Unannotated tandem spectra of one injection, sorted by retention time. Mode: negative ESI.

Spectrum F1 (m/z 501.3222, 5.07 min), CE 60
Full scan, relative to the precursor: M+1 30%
65.140 19.1;
72.817 21.2;
82.657 19.4;
85.235 19.5;
92.341 100.0;
96.959 81.6;
97.796 17.1;
150.758 20.4;
186.236 20.1

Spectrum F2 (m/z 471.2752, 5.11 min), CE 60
60.992 7.4;
61.987 6.8;
79.956 8.8;
96.959 100.0;
100.067 5.7;
121.065 6.7;
223.236 5.3;
259.930 5.7;
285.962 6.1;
374.306 5.6

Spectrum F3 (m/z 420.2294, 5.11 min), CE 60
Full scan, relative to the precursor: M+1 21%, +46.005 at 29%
51.901 11.9;
59.012 26.4;
61.987 30.2;
116.049 100.0

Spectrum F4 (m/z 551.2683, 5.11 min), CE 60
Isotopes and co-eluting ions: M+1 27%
61.987 27.9;
66.996 6.4;
72.035 7.0;
79.956 100.0;
83.049 11.1;
95.951 30.8;
96.959 63.6;
176.842 10.0

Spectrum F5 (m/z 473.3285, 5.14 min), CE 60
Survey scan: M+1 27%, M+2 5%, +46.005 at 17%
79.956 47.9;
93.120 44.2;
96.959 100.0;
151.896 56.3;
222.280 50.4;
227.270 59.2;
246.979 48.7;
281.753 50.6

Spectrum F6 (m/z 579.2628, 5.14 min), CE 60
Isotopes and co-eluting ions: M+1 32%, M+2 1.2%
61.987 3.7;
69.024 4.0;
75.056 3.6;
79.956 100.0;
80.076 3.7;
80.964 5.4;
83.049 24.8;
84.942 3.2;
95.951 33.3;
96.959 39.3;
163.006 6.3;
190.055 3.9;
294.732 4.4;
393.774 4.0;
407.779 4.3;
461.405 4.2;
497.512 4.1;
509.708 4.0

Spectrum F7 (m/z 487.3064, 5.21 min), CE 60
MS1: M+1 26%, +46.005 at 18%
61.987 100.0;
119.046 16.2;
146.095 18.3;
196.174 17.2

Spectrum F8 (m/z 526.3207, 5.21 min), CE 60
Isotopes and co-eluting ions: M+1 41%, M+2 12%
52.982 38.5;
61.987 95.9;
79.956 57.9;
96.959 100.0;
168.899 48.0;
178.063 42.4;
180.914 55.6;
229.224 50.9;
404.195 57.1;
490.126 49.5;
496.891 53.5

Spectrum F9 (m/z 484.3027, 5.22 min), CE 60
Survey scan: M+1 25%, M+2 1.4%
61.987 100.0

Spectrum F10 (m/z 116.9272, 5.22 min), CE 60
66.656 3.7;
85.509 5.1;
88.132 5.3;
99.924 100.0;
100.924 6.9;
116.927 7.9

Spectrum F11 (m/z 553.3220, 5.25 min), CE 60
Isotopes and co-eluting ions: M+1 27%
60.074 8.8;
61.059 9.1;
61.987 42.2;
73.993 8.7;
79.956 100.0;
95.951 16.6;
96.959 94.3;
141.851 10.6;
321.966 11.2

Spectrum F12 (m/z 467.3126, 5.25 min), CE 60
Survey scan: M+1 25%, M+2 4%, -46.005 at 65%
57.033 100.0;
58.028 48.2;
96.959 36.1;
181.830 28.1;
407.790 27.5;
418.662 28.3;
465.102 31.8

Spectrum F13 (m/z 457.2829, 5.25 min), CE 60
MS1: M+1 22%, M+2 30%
61.987 92.4;
79.956 92.6;
96.958 100.0;
278.858 85.2;
409.726 87.0

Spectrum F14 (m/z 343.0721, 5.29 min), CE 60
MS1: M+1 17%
52.014 62.8;
61.987 93.2;
65.040 90.1;
163.024 100.0;
175.928 88.3;
186.086 91.2

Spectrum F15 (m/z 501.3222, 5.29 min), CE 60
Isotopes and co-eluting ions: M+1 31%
61.987 50.4;
96.959 100.0;
115.124 21.0;
198.247 26.7;
501.324 25.3

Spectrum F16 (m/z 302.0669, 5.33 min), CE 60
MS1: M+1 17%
79.956 12.3;
91.018 52.2;
107.036 100.0;
200.085 7.0;
290.733 7.2

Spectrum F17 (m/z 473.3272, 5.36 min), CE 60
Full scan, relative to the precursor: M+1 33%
61.987 74.0;
305.311 82.8;
441.106 93.3;
443.740 81.7;
473.326 100.0

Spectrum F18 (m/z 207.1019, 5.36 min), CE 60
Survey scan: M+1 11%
58.996 8.3;
61.987 100.0;
65.038 12.2;
68.009 8.9;
143.127 9.6;
149.059 24.5;
177.055 46.9

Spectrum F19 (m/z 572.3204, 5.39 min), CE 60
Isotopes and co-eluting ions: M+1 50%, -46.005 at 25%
56.997 5.5;
61.987 100.0;
64.094 5.9;
80.964 8.6;
147.838 6.6;
150.116 6.7;
207.165 7.3;
209.849 8.0;
234.170 7.0;
521.244 9.0

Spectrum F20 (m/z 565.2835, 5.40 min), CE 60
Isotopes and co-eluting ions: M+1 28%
61.987 45.7;
79.956 100.0;
96.959 89.9;
97.868 16.2;
425.817 15.4;
452.975 15.6;
461.264 15.2;
465.500 13.5;
552.556 14.7

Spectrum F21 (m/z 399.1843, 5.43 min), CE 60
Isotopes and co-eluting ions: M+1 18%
57.995 4.1;
79.956 100.0;
80.964 5.9;
95.951 7.4;
96.958 7.6;
301.317 4.9;
399.180 5.1

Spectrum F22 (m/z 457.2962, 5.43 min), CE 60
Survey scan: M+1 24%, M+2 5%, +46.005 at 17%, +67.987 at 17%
61.987 88.8;
73.028 78.5;
94.964 56.1;
96.959 100.0;
306.227 59.9

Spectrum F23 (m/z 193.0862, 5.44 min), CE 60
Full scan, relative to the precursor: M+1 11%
61.987 100.0;
65.135 8.3;
66.588 9.6;
73.623 8.7;
73.628 8.8;
111.608 9.7;
177.055 62.2;
193.086 16.2

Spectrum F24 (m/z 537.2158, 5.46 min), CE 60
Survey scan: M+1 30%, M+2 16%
61.987 45.6;
79.956 52.7;
96.959 100.0;
158.929 6.4;
184.813 6.3;
288.172 6.6;
291.236 5.8;
391.286 46.5;
392.290 8.7;
409.152 6.7

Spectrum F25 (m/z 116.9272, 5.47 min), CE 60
56.053 3.1;
99.924 100.0;
100.924 4.8;
116.927 15.7

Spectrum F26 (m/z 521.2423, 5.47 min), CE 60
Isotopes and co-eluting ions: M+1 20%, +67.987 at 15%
61.987 100.0;
63.019 10.5;
69.033 16.9;
79.956 17.9;
96.959 71.5;
318.909 14.6;
400.386 12.9

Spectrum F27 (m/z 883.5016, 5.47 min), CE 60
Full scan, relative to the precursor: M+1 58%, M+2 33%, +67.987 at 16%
70.093 60.4;
78.884 70.3;
209.933 75.3;
244.910 100.0;
449.518 98.1;
552.020 100.0

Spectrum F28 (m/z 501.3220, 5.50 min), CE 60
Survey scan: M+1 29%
61.987 100.0;
96.959 30.4;
121.952 7.3;
126.947 7.5;
144.064 6.5;
448.044 8.2;
457.788 7.6;
501.319 13.1

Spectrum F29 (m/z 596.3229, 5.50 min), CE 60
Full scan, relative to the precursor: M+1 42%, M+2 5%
61.987 5.6;
79.923 4.9;
104.049 14.1;
118.029 10.3;
120.044 10.0;
131.036 13.1;
132.045 62.3;
144.044 7.7;
147.031 8.7;
159.033 7.5;
160.039 100.0;
162.055 13.0;
254.999 6.0;
288.689 7.2;
456.925 6.5;
529.658 6.6

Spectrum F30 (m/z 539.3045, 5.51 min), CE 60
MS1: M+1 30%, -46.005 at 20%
61.987 18.9;
78.957 2.5;
79.956 25.1;
80.964 4.2;
95.951 3.9;
96.959 100.0;
473.276 2.2

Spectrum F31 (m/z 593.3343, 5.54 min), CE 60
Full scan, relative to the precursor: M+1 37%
61.987 92.2;
129.854 69.1;
134.097 84.4;
162.102 75.6;
166.827 66.9;
197.035 89.6;
261.776 77.2;
434.812 87.2;
471.845 100.0

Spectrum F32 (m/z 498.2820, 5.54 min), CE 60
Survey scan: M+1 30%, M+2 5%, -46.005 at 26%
61.987 100.0

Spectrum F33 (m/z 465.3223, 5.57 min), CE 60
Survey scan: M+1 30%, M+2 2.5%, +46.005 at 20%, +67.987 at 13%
50.047 32.3;
52.939 37.5;
79.956 45.9;
96.959 100.0;
375.400 41.7;
425.274 54.2

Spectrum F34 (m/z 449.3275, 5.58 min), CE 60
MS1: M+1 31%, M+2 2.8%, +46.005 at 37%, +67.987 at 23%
55.315 39.9;
57.159 36.0;
79.140 41.0;
89.770 44.5;
92.345 100.0;
100.549 44.4;
107.564 46.3;
134.139 44.6;
249.616 50.0;
371.804 46.2;
372.384 49.3

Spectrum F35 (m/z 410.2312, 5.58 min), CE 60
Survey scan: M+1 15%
57.020 17.2;
78.958 100.0;
273.905 20.8;
341.949 19.2

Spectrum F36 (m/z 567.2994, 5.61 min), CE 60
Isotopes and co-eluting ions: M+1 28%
61.987 10.4;
66.917 2.3;
71.098 2.5;
79.956 26.8;
80.964 13.6;
95.951 3.4;
96.959 100.0;
142.013 2.9;
147.141 2.9;
339.056 3.1;
340.815 2.8;
547.605 3.3

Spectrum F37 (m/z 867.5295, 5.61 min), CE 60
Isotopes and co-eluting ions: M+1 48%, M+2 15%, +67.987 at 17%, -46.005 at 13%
137.130 93.7;
154.808 86.7;
158.821 81.2;
172.221 90.3;
246.200 81.4;
299.211 100.0;
409.655 99.1

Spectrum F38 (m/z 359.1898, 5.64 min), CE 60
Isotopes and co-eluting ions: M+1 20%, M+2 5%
79.956 100.0

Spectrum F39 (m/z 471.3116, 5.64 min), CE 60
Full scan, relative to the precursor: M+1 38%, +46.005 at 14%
61.987 63.0;
66.927 43.9;
79.956 74.1;
80.964 41.6;
96.959 100.0;
391.837 50.2;
397.310 45.6

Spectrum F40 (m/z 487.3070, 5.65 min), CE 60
61.987 10.2;
79.956 31.4;
96.959 100.0;
186.046 5.9;
223.223 5.9;
231.189 6.2

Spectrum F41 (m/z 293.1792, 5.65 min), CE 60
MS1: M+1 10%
79.956 20.5;
95.951 5.3;
96.959 100.0

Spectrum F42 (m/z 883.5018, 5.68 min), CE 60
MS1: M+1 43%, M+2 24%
74.953 23.9;
87.019 14.6;
87.924 24.4;
103.919 100.0;
108.899 17.6;
169.199 16.8;
235.160 19.3;
349.810 15.9;
428.803 17.7;
445.207 81.9;
521.205 18.5;
812.801 19.7

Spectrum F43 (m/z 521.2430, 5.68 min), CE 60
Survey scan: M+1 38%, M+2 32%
57.033 28.2;
61.987 34.4;
79.956 52.8;
80.964 35.9;
96.959 100.0;
100.019 27.3;
312.246 24.6;
325.834 24.0;
379.797 24.4

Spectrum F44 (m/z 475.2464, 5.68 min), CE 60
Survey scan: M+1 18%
56.941 10.7;
61.987 100.0;
79.956 19.9;
81.032 12.2;
109.979 13.7;
132.014 12.2;
391.284 15.5;
467.921 14.3

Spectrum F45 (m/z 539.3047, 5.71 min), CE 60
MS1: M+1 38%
61.987 8.9;
79.956 28.2;
80.964 6.2;
81.952 2.4;
83.049 2.9;
95.951 9.8;
96.959 100.0;
98.954 10.6;
539.299 2.7

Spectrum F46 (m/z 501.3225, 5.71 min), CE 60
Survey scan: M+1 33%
50.925 17.7;
61.987 100.0;
79.956 25.0;
83.049 33.7;
88.073 20.7;
96.959 37.3

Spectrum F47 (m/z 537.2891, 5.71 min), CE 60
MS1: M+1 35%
61.987 5.2;
79.956 37.5;
80.964 9.6;
95.951 15.7;
96.959 100.0;
391.287 2.5;
537.290 5.8

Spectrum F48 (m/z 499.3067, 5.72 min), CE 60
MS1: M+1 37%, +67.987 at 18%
55.973 5.4;
61.987 100.0;
65.020 5.3;
79.956 7.4;
80.964 11.3;
90.052 6.2;
96.959 7.5;
162.898 5.9;
350.200 6.6;
369.227 6.7

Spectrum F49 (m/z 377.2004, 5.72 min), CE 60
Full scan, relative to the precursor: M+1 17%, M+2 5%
79.956 24.5;
80.964 22.0;
96.959 100.0

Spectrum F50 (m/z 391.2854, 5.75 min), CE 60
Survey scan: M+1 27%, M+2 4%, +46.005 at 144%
53.976 20.3;
78.939 24.8;
122.111 24.8;
212.070 24.9;
269.894 25.4;
348.018 26.8;
351.091 25.3;
391.285 100.0

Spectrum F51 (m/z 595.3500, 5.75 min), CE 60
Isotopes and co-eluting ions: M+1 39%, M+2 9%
53.994 7.5;
59.013 87.6;
61.987 6.5;
70.103 7.8;
94.065 31.3;
96.080 10.7;
124.075 34.3;
134.096 100.0;
158.983 7.1;
227.879 9.0;
278.740 7.6

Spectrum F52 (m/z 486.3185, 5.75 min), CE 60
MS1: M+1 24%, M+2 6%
61.987 100.0;
92.342 2.9

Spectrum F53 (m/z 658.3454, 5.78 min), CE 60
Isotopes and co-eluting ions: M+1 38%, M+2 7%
61.987 100.0

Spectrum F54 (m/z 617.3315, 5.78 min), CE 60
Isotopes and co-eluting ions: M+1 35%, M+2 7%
61.987 60.6;
106.064 20.0;
120.080 100.0;
230.903 19.6;
230.932 16.0;
243.728 15.5;
266.297 15.1;
473.852 16.5

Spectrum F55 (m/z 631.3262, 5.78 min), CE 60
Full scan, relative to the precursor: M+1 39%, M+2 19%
59.012 57.6;
61.987 100.0;
85.932 46.5;
120.095 41.7;
134.096 80.0;
272.887 52.7;
302.756 46.7;
359.768 55.0;
393.827 47.1;
482.196 53.2

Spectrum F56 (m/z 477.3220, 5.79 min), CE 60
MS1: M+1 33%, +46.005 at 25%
61.987 100.0;
77.990 16.9;
79.956 19.2;
134.113 20.0;
177.152 17.7;
341.033 21.3;
354.841 18.5;
455.106 21.9

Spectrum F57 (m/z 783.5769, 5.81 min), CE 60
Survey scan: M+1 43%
71.049 19.3;
123.080 30.9;
237.785 26.7;
343.265 38.3;
391.286 100.0;
473.254 25.6

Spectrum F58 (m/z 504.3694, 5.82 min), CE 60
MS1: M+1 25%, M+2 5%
61.987 13.9;
130.086 100.0;
311.213 20.6;
313.300 17.2;
371.997 18.5

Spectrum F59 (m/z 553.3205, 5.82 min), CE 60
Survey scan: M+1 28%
61.987 49.7;
79.956 36.4;
95.950 8.7;
96.959 100.0;
127.119 6.4;
162.839 8.3;
180.058 5.5;
405.353 6.9

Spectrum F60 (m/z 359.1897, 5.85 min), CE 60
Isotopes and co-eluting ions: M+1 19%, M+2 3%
79.956 100.0

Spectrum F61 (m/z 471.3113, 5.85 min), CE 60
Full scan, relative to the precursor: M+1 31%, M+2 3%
50.902 41.5;
89.930 58.7;
254.151 53.9;
397.311 75.3;
471.309 100.0

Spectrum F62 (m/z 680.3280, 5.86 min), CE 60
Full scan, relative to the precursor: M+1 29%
56.431 9.9;
57.129 10.3;
61.987 100.0;
63.785 9.1;
70.455 10.7;
80.646 13.4;
86.565 11.8;
92.340 54.2;
120.814 11.0;
163.486 11.7;
165.499 13.0;
190.527 14.1;
581.314 12.4

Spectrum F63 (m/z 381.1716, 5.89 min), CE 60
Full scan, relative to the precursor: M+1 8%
52.040 4.4;
52.951 3.9;
79.956 100.0;
80.964 12.2;
96.959 11.7;
109.081 4.8;
123.980 5.1;
262.297 5.1;
352.895 4.9

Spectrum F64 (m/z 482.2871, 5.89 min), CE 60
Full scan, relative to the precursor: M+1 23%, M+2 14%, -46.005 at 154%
53.065 3.5;
61.987 100.0;
75.979 3.9;
78.958 6.0;
154.093 4.5;
295.103 4.6;
363.757 4.1

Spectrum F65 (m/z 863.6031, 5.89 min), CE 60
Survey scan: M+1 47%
60.913 61.8;
66.930 77.8;
89.976 83.4;
89.982 70.0;
389.899 85.0;
535.724 100.0;
676.002 94.4

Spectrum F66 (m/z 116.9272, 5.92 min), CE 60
88.004 2.7;
99.924 100.0;
100.924 5.6;
116.927 14.4

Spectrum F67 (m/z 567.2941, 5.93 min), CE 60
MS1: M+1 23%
61.987 100.0;
79.956 22.3;
96.959 24.9;
103.876 17.0;
122.067 17.2;
162.921 18.0;
193.115 16.9;
499.304 23.1

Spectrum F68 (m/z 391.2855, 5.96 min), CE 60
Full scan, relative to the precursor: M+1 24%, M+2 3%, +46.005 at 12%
53.932 49.1;
57.033 62.9;
79.956 80.8;
95.906 69.5;
119.849 72.7;
264.947 61.5;
265.898 73.9;
349.358 67.8;
358.412 63.4;
391.285 100.0

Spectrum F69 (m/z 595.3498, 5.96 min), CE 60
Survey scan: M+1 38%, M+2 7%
50.001 33.2;
59.012 100.0;
94.064 63.6;
124.076 50.0;
134.096 95.1;
421.100 49.4;
510.889 52.6

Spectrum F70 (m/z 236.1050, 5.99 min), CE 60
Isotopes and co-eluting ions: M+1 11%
52.925 14.3;
148.052 100.0;
149.096 19.8;
177.091 30.2;
189.108 16.2

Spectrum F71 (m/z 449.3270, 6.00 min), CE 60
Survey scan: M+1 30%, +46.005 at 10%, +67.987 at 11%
57.033 99.8;
61.987 100.0;
70.029 66.2;
92.028 72.8;
113.920 72.9;
131.894 68.5;
372.442 77.9;
374.328 77.0;
401.307 88.6

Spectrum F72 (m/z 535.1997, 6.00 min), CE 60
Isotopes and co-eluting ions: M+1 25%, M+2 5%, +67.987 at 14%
61.987 100.0;
80.108 11.3;
96.959 14.4;
158.827 13.2;
521.235 17.4

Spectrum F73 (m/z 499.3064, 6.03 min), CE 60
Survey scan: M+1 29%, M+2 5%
61.202 45.3;
62.522 43.9;
66.724 48.0;
80.705 55.6;
90.504 47.5;
91.389 58.8;
92.345 96.8;
115.647 49.0;
265.069 49.0;
360.024 59.2;
499.311 100.0

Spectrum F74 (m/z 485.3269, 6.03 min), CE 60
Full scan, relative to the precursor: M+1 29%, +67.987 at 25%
61.987 100.0;
138.951 24.2;
160.014 22.8;
194.840 24.4;
318.660 28.3;
332.401 26.8;
399.797 26.6

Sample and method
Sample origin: Rattus norvegicus
Acquired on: Thermo Q Exactive Orbitrap
Health: CCl4-induced liver fibrosis
Time: 2 weeks
Material: feces
Treatment: Rhododendron molle extract
Dose: 0.07875 g/kg body weight
This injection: chromatography: Reversed phase; ACQUITY UPLC HSS T3 (100 x 2.1mm, 1.8um)
Title: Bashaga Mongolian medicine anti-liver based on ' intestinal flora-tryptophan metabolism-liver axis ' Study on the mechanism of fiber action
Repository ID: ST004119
